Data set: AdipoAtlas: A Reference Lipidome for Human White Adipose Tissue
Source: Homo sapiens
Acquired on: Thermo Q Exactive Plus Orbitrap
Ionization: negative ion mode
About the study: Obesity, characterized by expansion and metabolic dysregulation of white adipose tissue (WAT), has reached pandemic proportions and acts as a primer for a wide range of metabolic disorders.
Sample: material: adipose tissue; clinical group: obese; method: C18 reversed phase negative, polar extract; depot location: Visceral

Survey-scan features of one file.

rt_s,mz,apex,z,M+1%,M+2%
763,646.856,5.6e4,-,-,-
763,724.872,4.7e4,-,-,-
763,656.825,4.0e4,-,-,-
763,432.865,3.8e4,-,-,-
764,712.839,6.6e4,-,-,-
764,598.855,6.5e4,-,-,-
764,170.833,4.9e4,-,-,-
766,604.362,1.1e5,-,-,-
767,507.349,4.2e4,-,-,-
768,605.365,4.1e4,-,-,-
769,821.461,3.8e4,-,-,-
770,681.474,4.8e4,1,43,27
770,827.478,1.5e5,1,46,-
770,593.406,8.7e4,1,51,-
771,409.311,6.8e4,-,-,-
771,609.521,5.6e4,1,35,-
771,749.462,4.0e4,-,-,-
771,694.512,3.8e4,-,-,-
771,760.494,1.3e5,-,-,-
771,895.465,8.4e4,1,40,-
771,631.479,6.0e4,-,-,-
774,852.559,3.0e5,1,23,4
774,804.546,2.0e5,1,43,-
774,867.543,5.0e4,1,47,-
774,843.524,4.1e4,1,44,-
775,178.978,4.5e5,-,-,-
775,221.025,6.9e4,-,-,-
775,173.926,4.5e4,-,-,-
776,918.541,5.7e5,1,46,13
776,759.490,3.4e5,-,-,-
776,840.524,2.7e5,1,44,28
776,986.528,1.4e5,1,55,18
776,908.512,6.1e4,-,-,-
776,963.453,4.8e4,-,-,-
776,1054.516,4.7e4,1,60,-
776,216.937,3.8e4,-,-,-
779,216.937,3.8e4,-,-,-
785,717.519,6.7e4,1,47,-
787,250.965,3.7e4,-,-,-
787,160.976,1.1e5,-,-,-
788,170.833,4.0e4,-,-,-
788,158.978,6.9e5,-,-,-
791,216.937,7.2e4,-,-,-
791,637.432,5.2e4,1,39,-
795,134.865,1.1e6,-,-,-
799,705.490,4.5e5,1,41,10
799,824.475,2.7e5,-,-,-
799,802.478,2.1e5,1,50,15
799,642.493,1.7e5,1,46,-
799,746.459,1.5e5,-,-,-
799,814.446,5.2e4,-,-,-
799,750.422,5.0e4,1,32,44
799,748.454,4.6e4,-,-,-
799,740.393,3.9e4,1,47,-
800,100.905,2.0e5,-,-,-
800,747.462,5.1e4,-,-,-
802,825.479,1.3e5,-,-,-
806,216.937,5.4e4,-,-,-
806,598.855,7.8e4,-,-,-
807,566.903,7.6e4,-,-,-
807,604.872,6.7e4,-,-,-
807,506.364,5.0e4,1,42,-
808,566.834,4.1e4,-,-,-
808,292.987,3.7e4,-,-,-
810,506.861,5.5e4,-,-,-
812,576.864,1.7e5,-,-,-
812,352.912,8.2e4,-,-,-
813,390.892,1.3e5,-,-,-
815,510.881,1.6e5,-,-,-
815,395.908,6.6e4,-,-,-
816,232.764,1.4e5,-,-,-
816,230.766,1.3e5,-,-,-
816,236.759,3.9e4,-,-,-
817,197.963,8.1e4,-,-,-
817,437.347,3.8e4,-,-,-
817,368.889,2.2e5,-,-,-
819,244.888,6.1e4,-,-,-
819,228.903,5.9e4,-,-,-
820,169.833,4.1e4,-,-,-
820,436.343,1.4e5,-,-,-
820,644.851,1.2e5,-,-,-
820,588.837,5.5e4,-,-,-
820,521.913,4.9e4,-,-,-
820,564.232,4.4e4,-,-,-
820,568.841,3.8e4,-,-,-
821,640.839,7.1e4,-,-,-
821,216.937,6.9e4,-,-,-
822,385.939,6.3e4,-,-,-
822,708.826,4.8e4,-,-,-
823,318.952,4.0e4,-,-,-
823,378.918,1.1e6,-,-,-
823,102.957,4.5e5,-,-,-
823,504.864,1.4e5,-,-,-
823,458.879,9.0e4,-,-,-
823,531.883,4.0e4,-,-,-
824,376.903,8.3e4,-,-,-
824,666.842,5.0e4,-,-,-
824,230.900,3.9e4,-,-,-
824,430.928,1.3e5,-,-,-
824,356.924,6.2e4,-,-,-
